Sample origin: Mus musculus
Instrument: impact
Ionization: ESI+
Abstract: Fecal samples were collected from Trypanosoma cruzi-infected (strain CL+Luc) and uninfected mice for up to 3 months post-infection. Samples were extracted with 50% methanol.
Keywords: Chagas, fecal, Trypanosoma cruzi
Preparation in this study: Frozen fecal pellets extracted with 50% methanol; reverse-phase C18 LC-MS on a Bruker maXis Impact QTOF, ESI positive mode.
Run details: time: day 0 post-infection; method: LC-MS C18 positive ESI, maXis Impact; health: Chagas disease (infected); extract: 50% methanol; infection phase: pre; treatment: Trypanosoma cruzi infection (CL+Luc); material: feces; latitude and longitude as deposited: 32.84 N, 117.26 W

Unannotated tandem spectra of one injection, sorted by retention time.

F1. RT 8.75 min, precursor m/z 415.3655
m/z         intensidade
=======================
123.0833    3
151.0789    100
152.0812    13
165.0935    3
177.0951    6
191.1118    22
192.1107    4
205.1268    5

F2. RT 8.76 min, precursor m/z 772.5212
m/z         intensidade
=======================
99.0840     55
103.0431    30
115.0796    22
117.0942    86
157.1081    55
157.1234    50
175.1360    100
186.1283    56
233.1751    49
371.2388    22
389.2521    36
419.2260    32
447.2931    45
477.2685    31
505.3323    35
535.3121    32
563.3743    22
593.3513    38
651.3939    47
709.4393    48
767.4825    38
768.4840    23

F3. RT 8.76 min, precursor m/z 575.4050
m/z         intensidade
=======================
87.0468     19
99.0863     30
115.0776    24
117.0951    100
133.0864    25
144.0818    21
157.1227    20
175.1367    61
233.1791    33
313.1992    41
331.2059    24
349.1875    32
389.2159    19
389.2493    67
447.2913    47
448.3012    23
465.2683    25
476.2980    18
505.3363    34
523.3021    22
563.3745    35
573.4243    55

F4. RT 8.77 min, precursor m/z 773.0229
m/z         intensidade
=======================
99.0852     47
103.0434    40
115.0799    35
117.0958    100
147.0688    25
157.1085    42
157.1254    52
175.1351    58
186.1261    35
233.1760    43
361.1858    24
389.2526    51
419.2261    38
447.2922    48
477.2670    42
505.3365    40
535.3126    38
593.3452    40
651.3987    37
709.4341    42
767.4779    47
768.4781    22

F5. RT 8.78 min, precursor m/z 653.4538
m/z         intensidade
=======================
87.0491     18
89.0644     48
99.0849     35
115.0778    34
117.0950    100
133.0887    63
144.0799    29
157.1263    45
166.0956    18
175.1370    93
177.1165    31
291.2189    19
389.2520    34
419.2621    21
447.2876    35
505.3321    25
563.3767    30
581.3532    20
593.3917    27
595.7338    32
621.4265    24
651.4291    28

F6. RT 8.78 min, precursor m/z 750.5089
m/z         intensidade
=======================
99.0859     24
103.0443    30
117.0945    72
157.1065    29
157.1248    31
175.1361    56
186.1267    37
233.1770    23
313.1998    24
389.2531    37
433.2421    27
447.2927    25
491.2849    33
505.3394    24
549.3224    31
607.3681    27
665.4102    32
723.4523    23
747.4865    100
747.8198    100
748.1558    79
748.4876    35

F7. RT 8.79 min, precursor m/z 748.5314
m/z         intensidade
=======================
99.0845     15
103.0421    16
115.0793    18
117.0955    54
157.1082    15
157.1260    22
175.1366    39
186.1284    20
233.1783    27
375.2008    15
389.2525    22
433.2436    23
447.2905    20
491.2862    15
505.3365    20
549.3226    18
607.3723    13
665.4101    20
744.8496    52
745.1815    100
745.5159    73
745.8500    31

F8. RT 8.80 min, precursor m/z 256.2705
m/z         intensidade
=======================
69.0767     28
83.0912     47
84.0851     91
224.2416    24
238.2555    100

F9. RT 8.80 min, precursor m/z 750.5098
m/z         intensidade
=======================
87.0474     17
117.0953    64
157.1252    22
175.1364    54
186.1267    29
233.1764    32
375.2027    24
389.2507    33
433.2388    18
447.2946    36
491.2842    28
505.3324    24
549.3291    23
563.3734    17
607.3619    21
665.4128    20
723.4534    42
747.4831    72
747.8201    100
748.1548    75
748.4896    32
748.8344    19

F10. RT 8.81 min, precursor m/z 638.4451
m/z         intensidade
=======================
87.0488     35
89.0639     35
99.0853     26
115.0783    24
117.0942    100
133.0896    40
157.1095    19
157.1242    28
175.1353    72
177.1144    34
233.1778    42
331.2091    28
371.2522    18
389.2489    70
433.2770    26
447.2896    75
505.3351    45
506.3398    24
563.3751    32
621.4181    24
623.4015    23
635.4138    30

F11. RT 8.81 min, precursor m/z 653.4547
m/z         intensidade
=======================
87.0499     31
89.0644     25
99.0831     24
115.0787    34
117.0948    100
133.0890    39
157.1252    43
175.1366    62
177.1148    31
233.1783    42
313.1980    30
389.2529    64
447.2935    47
448.2949    20
505.3369    50
525.2967    21
563.3745    32
583.3276    25
621.4175    26
622.3914    25
641.3708    25
650.4416    20

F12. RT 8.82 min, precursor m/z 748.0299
m/z         intensidade
=======================
87.0488     7
99.0851     10
103.0424    7
108.0910    7
115.0800    13
117.0952    25
157.1269    11
175.1351    21
186.1260    14
233.1778    11
389.2557    14
447.2925    10
491.2839    9
505.3324    7
549.3289    8
665.4058    12
744.5057    9
744.8448    72
745.1814    100
745.5152    68
745.8497    29
746.1828    14

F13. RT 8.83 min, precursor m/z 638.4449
m/z         intensidade
=======================
87.0488     23
99.0847     22
117.0945    100
133.0901    58
157.1236    31
175.1379    52
177.1160    34
186.1302    21
233.1804    22
313.1983    28
331.2118    27
389.2520    66
429.2867    29
447.2933    98
448.3045    32
455.2677    22
484.2946    27
505.3356    65
539.3068    25
563.3809    54
597.3499    35
635.4155    26

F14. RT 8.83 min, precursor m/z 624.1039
m/z         intensidade
=======================
87.0489     14
89.0635     11
99.0843     11
103.0432    12
115.0782    13
117.0955    30
133.0901    24
175.1357    31
177.1128    11
233.1789    15
313.2024    8
331.2108    16
389.2506    22
429.2805    10
447.2940    24
477.3014    8
505.3336    20
563.3787    15
593.3820    10
621.0684    11
621.4173    15
622.0295    100

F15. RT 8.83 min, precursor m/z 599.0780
m/z         intensidade
=======================
117.0939    46
133.0885    23
175.1345    33
233.1751    20
313.1967    21
331.2090    15
363.1641    40
367.2042    15
389.2514    46
421.2080    16
425.2449    24
429.2883    16
447.2912    52
479.2433    17
483.7892    16
505.3315    36
537.2932    22
595.3341    21
596.0555    100
596.3886    99
596.7257    56
597.0570    29

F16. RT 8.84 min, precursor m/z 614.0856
m/z         intensidade
=======================
87.0481     6
99.0847     7
103.0421    6
115.0790    8
117.0944    14
133.0898    7
157.1234    5
175.1366    9
233.1752    8
331.2114    9
389.2491    9
407.1881    8
447.2918    12
505.3340    11
553.3179    6
563.3813    10
610.7344    71
611.0695    100
611.4020    54
611.7396    13
612.0721    9
612.4104    11

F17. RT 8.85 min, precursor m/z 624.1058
m/z         intensidade
=======================
87.0486     14
89.0648     18
115.0787    17
117.0953    44
133.0907    25
175.1367    29
177.1165    21
233.1764    20
331.2094    17
371.2437    14
389.2501    34
433.2601    16
437.2374    21
447.2938    34
462.2857    12
491.3029    13
495.2778    14
505.3347    25
540.0045    12
563.3767    16
611.3630    16
622.0289    100

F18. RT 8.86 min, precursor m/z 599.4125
m/z         intensidade
=======================
87.0488     10
103.0429    9
115.0781    9
117.0955    30
133.0888    9
157.1227    11
175.1376    24
233.1778    12
313.2011    11
331.2114    9
363.1598    10
371.2452    12
389.2500    28
396.2227    10
421.2060    14
447.2930    26
505.3336    14
596.0587    69
596.3937    100
596.7288    57
597.0626    20
597.3873    15

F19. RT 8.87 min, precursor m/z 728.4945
m/z         intensidade
=======================
99.0838     27
115.0794    40
117.0565    27
117.0945    100
157.1080    50
157.1257    43
175.1357    68
186.1277    40
233.1772    56
313.2007    26
331.2120    24
389.2162    43
389.2538    56
447.2630    40
447.2951    49
505.2999    49
505.3382    49
506.3405    23
563.3439    39
621.3827    31
679.4279    41
699.4778    27

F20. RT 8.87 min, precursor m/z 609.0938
m/z         intensidade
=======================
89.0639     30
115.0790    27
117.0957    82
133.0903    59
157.1270    37
166.0938    24
175.1368    72
177.1145    22
233.1767    29
313.2003    47
331.2080    27
389.2530    73
393.2155    42
411.2486    23
447.2954    100
448.2965    30
451.2474    25
469.2921    31
505.3339    50
509.2924    23
563.3824    38
567.3393    22

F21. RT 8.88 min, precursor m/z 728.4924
m/z         intensidade
=======================
87.0497     21
99.0848     38
108.0907    20
115.0798    29
117.0592    27
117.0945    100
157.1075    39
157.1255    36
175.1364    84
186.1277    25
233.1781    44
371.2407    20
389.2176    33
389.2515    55
447.2600    40
447.2943    41
505.3003    37
505.3358    34
563.3489    29
621.3856    35
679.4285    33
699.4780    24

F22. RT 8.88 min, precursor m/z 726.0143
m/z         intensidade
=======================
81.0356     20
87.0472     32
99.0847     35
108.0906    20
115.0782    27
117.0591    21
117.0943    100
157.1079    24
157.1247    25
175.1361    78
186.1279    34
233.1779    55
389.2510    48
447.2580    33
447.2948    38
505.3047    27
505.3306    27
563.3478    29
621.3846    28
679.4285    32
699.4802    25
722.4927    26

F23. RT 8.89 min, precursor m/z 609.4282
m/z         intensidade
=======================
99.0856     33
115.0789    39
117.0947    100
133.0906    48
144.0797    24
157.1073    23
157.1252    32
175.1353    70
177.1158    27
186.1296    24
313.2019    52
331.2153    44
371.2405    48
389.2532    89
393.2107    39
447.2973    84
448.2995    36
451.2562    37
498.3099    27
505.3337    54
563.3776    41
567.3358    67

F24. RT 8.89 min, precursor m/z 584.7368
m/z         intensidade
=======================
87.0480     10
115.0789    12
117.0947    29
175.1363    29
299.1411    22
313.1969    10
319.1423    10
349.1863    11
371.2399    13
377.1801    12
389.2458    21
447.2909    33
505.3401    19
519.3193    11
551.2992    12
564.3890    11
581.3837    72
581.7167    100
582.0528    54
582.3735    47
582.7167    10
582.8777    31

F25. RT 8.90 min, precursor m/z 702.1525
m/z         intensidade
=======================
87.0496     30
89.0644     28
99.0861     26
115.0781    21
117.0956    63
133.0902    65
144.0797    19
157.1268    25
175.1344    46
177.1150    32
188.1069    19
233.1753    45
447.2970    21
505.3328    20
607.3984    19
644.0967    19
644.4368    22
670.4578    19
698.4517    21
699.4742    100
699.9732    90
700.4713    61

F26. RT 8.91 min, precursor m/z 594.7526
m/z         intensidade
=======================
89.0633     32
117.0954    95
133.0900    56
144.0821    35
157.1281    39
175.1368    65
177.1148    35
313.2010    41
331.2087    41
349.1837    51
389.2515    100
407.2263    33
418.2607    26
447.2948    97
465.2652    28
487.3236    28
505.3355    71
523.3112    36
534.3402    27
563.3754    57
581.3560    44
592.3760    34

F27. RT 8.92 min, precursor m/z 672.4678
m/z         intensidade
=======================
89.0632     11
99.0848     9
117.0949    21
133.0918    12
144.0799    6
157.1251    9
175.1361    17
177.1157    12
233.1779    9
377.2157    5
389.2478    5
447.2962    6
505.3249    6
521.3317    5
565.3619    5
595.3627    6
614.7455    6
623.3996    5
669.4403    25
669.9491    24
670.4561    100
670.9578    80

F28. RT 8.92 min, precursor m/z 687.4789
m/z         intensidade
=======================
87.0487     23
89.0644     23
99.0844     34
115.0796    26
117.0945    100
133.0905    59
144.0811    30
157.1268    19
175.1369    80
177.1134    43
233.1765    41
389.2469    48
393.2125    24
447.2967    43
477.2982    18
505.3380    24
563.3737    31
629.4184    39
629.7550    44
630.0944    19
681.4398    19
685.4252    22

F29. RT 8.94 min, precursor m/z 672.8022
m/z         intensidade
=======================
87.0485     8
89.0627     13
99.0866     11
115.0791    11
117.0952    20
133.0872    19
144.0802    11
157.1273    9
175.1363    20
177.1149    13
233.1789    10
389.2535    13
447.2857    8
505.3321    14
609.3788    7
615.0789    7
669.4448    25
669.7680    8
669.9510    19
670.4551    100
670.6978    8
670.9570    69

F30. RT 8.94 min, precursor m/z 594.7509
m/z         intensidade
=======================
87.0483     31
99.0842     36
117.0953    100
133.0896    32
175.1369    62
233.1772    27
313.2054    28
331.2078    35
349.1846    29
389.2531    78
390.2535    25
407.2269    40
447.2904    78
448.2920    27
465.2654    28
505.3365    75
523.3093    37
563.3707    47
581.3427    45
591.3799    62
592.1266    29
592.3801    28

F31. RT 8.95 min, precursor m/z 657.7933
m/z         intensidade
=======================
87.0479     35
89.0639     45
99.0834     29
115.0785    54
117.0948    100
133.0896    62
144.0818    33
157.1255    38
175.1359    94
177.1149    49
233.1779    40
389.2567    24
403.2526    28
405.2445    33
419.2628    28
447.2972    46
505.3336    37
563.3737    37
623.3995    25
637.4133    24
654.7592    31
655.4250    33

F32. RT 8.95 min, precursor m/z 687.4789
m/z         intensidade
=======================
87.0493     29
99.0847     41
117.0943    100
133.0906    48
157.1255    28
175.1368    69
177.1176    25
188.1070    23
233.1767    53
291.2184    23
371.2461    26
389.2505    56
447.2907    71
505.3330    52
563.3718    48
569.3149    28
621.4146    28
627.3606    35
629.4135    42
629.7595    25
630.0892    28
679.4597    31

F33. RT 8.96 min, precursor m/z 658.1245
m/z         intensidade
=======================
87.0482     29
89.0650     69
99.0854     29
108.0907    21
115.0789    47
117.0951    100
133.0902    66
144.0799    30
157.1260    35
175.1350    59
177.1151    32
233.1774    46
371.2436    29
389.2547    33
393.2103    24
447.2892    36
449.2743    24
477.3075    21
495.2447    21
505.3307    39
563.3824    26
623.3932    22

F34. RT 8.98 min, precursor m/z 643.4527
m/z         intensidade
=======================
87.0487     38
89.0644     29
115.0795    37
117.0949    100
133.0902    82
157.1240    25
175.1362    96
177.1135    33
233.1741    33
313.2007    23
389.2527    41
447.2952    49
449.2742    21
451.2158    20
477.3020    21
491.3186    19
505.3312    37
563.3737    20
593.3829    21
637.4102    21
640.0767    32
640.4132    34

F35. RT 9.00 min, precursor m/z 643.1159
m/z         intensidade
=======================
87.0482     29
99.0845     27
115.0798    35
117.0956    100
133.0898    71
157.1260    35
175.1349    75
177.1173    39
233.1778    30
331.2161    21
389.2530    38
433.2765    20
437.2362    19
447.2941    52
477.3091    20
505.3375    34
563.3778    21
578.3600    21
621.4198    26
623.4048    19
640.0870    42
640.4200    42

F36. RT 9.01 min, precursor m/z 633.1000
m/z         intensidade
=======================
99.0867     5
103.0432    6
115.0804    6
117.0954    12
133.0878    6
157.1253    5
175.1360    14
233.1778    6
313.1974    4
331.2138    4
389.2521    10
407.1918    4
447.2945    11
505.3376    6
563.3729    4
611.3692    4
629.7386    7
630.0807    92
630.4176    100
630.7502    61
631.0845    29
631.4130    13

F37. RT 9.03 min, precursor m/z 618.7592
m/z         intensidade
=======================
87.0478     6
99.0847     7
103.0429    6
115.0792    7
117.0948    20
133.0893    13
157.1250    10
175.1359    18
233.1763    9
313.1989    7
331.2095    6
363.1653    11
389.2523    18
447.2933    19
505.3311    9
563.3780    14
595.3383    7
615.4042    69
615.7391    100
616.0767    56
616.4084    30
616.7274    7

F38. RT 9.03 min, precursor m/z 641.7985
m/z         intensidade
=======================
89.0638     39
115.0783    34
117.0949    100
133.0897    54
175.1359    80
177.1157    36
233.1776    37
313.2007    42
331.2089    34
371.2417    31
389.2521    64
433.2645    38
437.2396    48
447.2951    64
505.3317    43
549.3534    31
563.3741    55
611.3675    40
621.4122    33
638.7204    38
639.4108    59
639.7449    64

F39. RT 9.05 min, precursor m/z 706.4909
m/z         intensidade
=======================
87.0481     40
89.0644     44
99.0845     57
115.0802    50
117.0955    94
133.0890    100
144.0798    36
157.1246    44
173.1008    25
175.1348    91
177.1148    52
233.1759    47
389.2441    30
435.2567    31
447.2935    32
521.3292    30
595.3637    25
637.4153    30
667.4192    27
670.4572    34
681.4347    29
703.4620    29

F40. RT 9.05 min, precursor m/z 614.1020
m/z         intensidade
=======================
87.0498     36
99.0846     30
117.0945    83
133.0906    63
175.1361    61
177.1157    50
223.0677    34
233.1762    33
331.2102    44
349.1836    34
355.0719    53
356.0722    30
371.2410    34
389.2519    63
447.2848    44
505.3371    50
563.3748    38
563.8615    33
581.3467    31
611.3916    100
611.8940    82
612.3923    34

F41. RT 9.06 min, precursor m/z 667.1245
m/z         intensidade
=======================
99.0836     26
103.0439    52
115.0789    61
117.0948    100
133.0901    59
157.1093    33
157.1256    45
175.1356    60
177.1138    47
233.1784    41
361.2263    23
389.2490    35
447.2917    39
505.3303    29
609.3844    23
639.4025    23
644.7501    25
645.0984    27
664.0920    78
664.4388    37
664.7560    30
665.4276    37

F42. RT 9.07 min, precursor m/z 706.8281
m/z         intensidade
=======================
87.0493     36
89.0635     31
99.0850     51
115.0781    38
117.0943    100
133.0895    64
144.0807    22
157.1256    30
166.0941    27
175.1375    55
177.1166    27
221.1416    21
233.1780    33
349.1840    23
447.2873    24
477.2992    22
505.3208    24
609.3859    24
649.1012    21
670.4537    33
681.4450    24
703.7916    27

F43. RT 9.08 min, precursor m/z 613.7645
m/z         intensidade
=======================
87.0493     34
99.0846     29
117.0951    100
133.0905    74
175.1357    80
177.1171    28
186.1262    27
223.0649    30
285.0152    26
313.1991    27
331.2112    32
349.1862    56
355.0706    59
389.2518    71
447.2919    77
465.2717    34
476.2990    30
505.3301    82
563.3749    55
581.3485    31
611.3962    64
611.8952    33

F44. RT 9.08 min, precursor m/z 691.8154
m/z         intensidade
=======================
87.0485     50
89.0642     31
99.0844     63
115.0789    54
117.0952    100
133.0891    88
144.0817    36
157.1251    44
166.0953    26
175.1358    90
177.1170    63
233.1765    52
389.2408    35
391.2366    26
447.2890    40
505.3359    39
563.3751    35
621.4195    37
667.4247    30
681.4407    31
688.4468    30
688.7779    39

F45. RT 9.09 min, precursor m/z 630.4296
m/z         intensidade
=======================
167.0587    7
223.0665    60
224.0671    12
225.0472    20
267.0014    10
281.0536    13
285.0117    40
286.0136    9
297.0853    8
299.0633    51
300.0636    11
355.0716    100
356.0735    31
357.0703    18
358.0698    8
359.0302    20
360.0302    8
371.1022    18
372.1021    7
389.2514    8
429.0901    9
447.2934    8

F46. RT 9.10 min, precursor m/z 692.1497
m/z         intensidade
=======================
87.0497     38
89.0645     38
99.0851     36
103.0429    21
115.0793    51
117.0955    100
133.0892    73
157.1261    45
166.0928    22
175.1366    67
177.1165    33
233.1766    31
389.2519    32
447.2914    34
505.3398    23
563.3818    29
621.4160    28
623.3981    19
637.4116    27
679.4544    28
688.7830    24
689.1130    24

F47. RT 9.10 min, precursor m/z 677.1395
m/z         intensidade
=======================
87.0485     35
89.0648     44
99.0850     40
115.0793    42
117.0947    100
133.0894    46
144.0813    24
151.0895    20
157.1261    46
175.1361    64
177.1147    36
233.1773    53
405.2400    20
447.2942    20
463.2896    21
505.3266    22
507.3180    21
565.3599    21
609.3817    22
667.4239    21
674.0986    28
674.4394    35

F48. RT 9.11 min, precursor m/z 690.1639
m/z         intensidade
=======================
89.0638     24
99.0855     47
115.0791    36
117.0952    100
133.0894    67
157.1269    43
175.1366    59
177.1150    35
233.1777    27
389.2509    33
393.2141    19
419.2613    19
447.2877    28
477.3019    20
505.3345    26
563.3760    19
625.3797    18
637.4147    17
681.4420    20
687.4206    23
688.1130    34
688.4411    41

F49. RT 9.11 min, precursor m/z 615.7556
m/z         intensidade
=======================
87.0471     22
99.0849     25
117.0948    80
133.0918    34
157.1260    27
175.1363    60
177.1164    28
195.1135    22
313.2017    25
331.2104    35
349.1877    39
360.2154    21
389.2498    98
390.2564    24
407.2263    29
418.2550    27
447.2916    100
448.2934    28
476.2939    30
505.3344    59
563.3751    51
581.3533    32

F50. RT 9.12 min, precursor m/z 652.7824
m/z         intensidade
=======================
87.0476     36
99.0847     36
103.0435    32
115.0804    28
117.0950    100
133.0902    37
157.1228    25
175.1375    71
177.1165    37
233.1781    29
389.2543    32
447.2617    28
447.2938    45
465.2313    28
505.3378    34
563.3743    43
621.4089    29
639.3519    26
649.4322    56
649.7643    90
650.0949    34
650.4180    31

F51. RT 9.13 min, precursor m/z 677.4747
m/z         intensidade
=======================
87.0488     34
89.0653     40
99.0852     44
115.0801    37
117.0955    100
133.0899    76
157.1259    64
175.1356    91
177.1154    44
233.1765    31
313.1994    25
389.2522    33
391.2306    24
393.2071    22
447.2870    30
477.3033    26
505.3322    32
535.3505    23
565.3564    22
623.3885    21
637.4205    24
674.4406    28

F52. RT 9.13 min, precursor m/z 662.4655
m/z         intensidade
=======================
87.0484     32
89.0641     47
99.0846     36
115.0796    34
117.0949    100
133.0889    87
157.1252    37
175.1376    65
177.1160    45
233.1775    47
377.2200    27
505.3312    28
535.3473    27
595.3704    27
621.4184    30
639.3986    32
659.4342    70
659.6960    51
659.7678    37
659.9512    41
660.1020    32
660.4363    28

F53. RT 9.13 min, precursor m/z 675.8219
m/z         intensidade
=======================
87.0490     33
89.0650     26
99.0842     35
115.0795    21
117.0953    100
133.0893    71
144.0809    42
157.1247    43
166.0928    18
175.1364    63
177.1157    44
233.1768    27
331.2099    18
389.2513    35
419.2649    21
447.2950    22
505.3352    37
563.3752    25
637.4084    22
673.4287    27
673.7743    23
674.1061    34

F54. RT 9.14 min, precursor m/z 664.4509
m/z         intensidade
=======================
87.0490     32
89.0638     34
99.0855     41
115.0805    23
117.0947    85
133.0896    100
157.1260    25
175.1359    50
177.1147    46
233.1793    25
389.2528    26
405.2473    27
447.2920    35
449.2692    25
463.2898    22
505.3336    33
506.3361    26
609.3935    28
639.3909    24
661.4153    27
661.7463    30
662.0803    28

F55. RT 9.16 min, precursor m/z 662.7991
m/z         intensidade
=======================
87.0498     45
89.0648     29
99.0848     46
115.0793    43
117.0943    100
133.0900    56
157.1243    40
175.1366    66
177.1151    33
233.1755    39
313.1980    25
389.2506    51
447.2943    49
449.2741    25
505.3291    31
563.3704    34
621.4144    25
637.4161    29
659.4388    48
659.6959    43
659.7697    25
659.9498    32

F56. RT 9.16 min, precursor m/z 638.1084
m/z         intensidade
=======================
87.0485     46
99.0840     18
115.0792    23
117.0947    67
133.0907    25
157.1257    20
175.1366    50
177.1165    17
233.1776    19
331.2097    19
363.1624    20
389.2531    32
421.2036    16
447.2966    34
505.3375    27
563.3727    30
595.3361    16
621.4229    17
634.7505    71
635.0865    100
635.4216    82
635.7599    28

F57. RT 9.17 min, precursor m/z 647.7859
m/z         intensidade
=======================
87.0474     30
89.0643     53
99.0838     30
115.0806    27
117.0956    100
133.0900    82
157.1255    26
175.1360    58
177.1142    35
233.1770    43
389.2512    29
391.2320    30
403.2437    24
419.2592    27
447.2923    43
493.3003    24
505.3301    26
623.4074    24
637.4130    28
644.7557    57
645.0905    63
645.4349    36

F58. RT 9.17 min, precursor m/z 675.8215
m/z         intensidade
=======================
87.0484     26
99.0868     34
115.0786    30
117.0946    83
133.0901    50
157.1261    27
175.1369    65
177.1154    28
233.1770    38
313.1990    29
389.2527    48
447.2943    50
484.2960    23
505.3342    47
513.3172    26
542.3356    30
563.3770    39
597.3420    30
621.4166    38
673.4380    89
673.7729    100
674.1036    66

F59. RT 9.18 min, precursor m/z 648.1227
m/z         intensidade
=======================
87.0494     48
89.0658     24
99.0848     62
115.0792    35
117.0947    89
133.0889    65
157.1248    37
175.1362    100
177.1165    38
233.1770    25
377.2143    23
389.2558    45
419.2666    26
433.2812    27
447.2902    39
449.2733    29
505.3327    60
563.3731    28
621.4170    33
637.4150    30
644.7599    33
645.0942    28

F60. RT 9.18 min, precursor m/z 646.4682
m/z         intensidade
=======================
87.0501     36
89.0634     34
115.0796    40
117.0948    100
133.0905    89
157.1256    45
175.1362    90
177.1149    41
233.1760    41
389.2520    44
403.2457    33
419.2643    35
447.2935    50
505.3341    45
507.3165    31
563.3744    47
637.4165    31
643.1651    46
643.4152    63
643.6748    32
644.0809    33
644.7616    36

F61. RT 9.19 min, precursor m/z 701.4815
m/z         intensidade
=======================
87.0478     30
89.0633     29
99.0853     50
115.0783    32
117.0942    77
133.0894    34
157.1263    23
175.1364    58
177.1133    21
233.1788    34
447.2974    21
649.4237    19
649.7643    21
667.4273    18
678.7762    30
679.1130    28
679.4502    17
681.4320    20
698.4566    44
698.7874    17
699.4746    100
699.9790    70

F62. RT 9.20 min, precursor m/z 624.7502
m/z         intensidade
=======================
87.0484     15
103.0433    17
115.0793    22
117.0953    64
133.0905    15
175.1358    23
177.1147    15
233.1774    19
313.2015    24
319.1370    17
331.2116    24
355.0710    20
377.1818    20
389.2517    48
429.2846    16
447.2932    46
490.2998    14
505.3376    36
540.0043    15
563.3789    21
621.4133    31
622.0320    100

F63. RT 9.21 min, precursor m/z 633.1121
m/z         intensidade
=======================
87.0489     43
89.0642     41
99.0847     36
115.0789    44
117.0954    100
133.0898    34
157.1271    35
175.1372    51
177.1152    32
233.1770    31
389.2497    41
419.2565    21
447.2928    46
477.2999    19
505.3346    39
535.3393    26
549.3625    21
563.3747    23
609.3793    26
623.3981    20
630.0792    37
630.4151    41
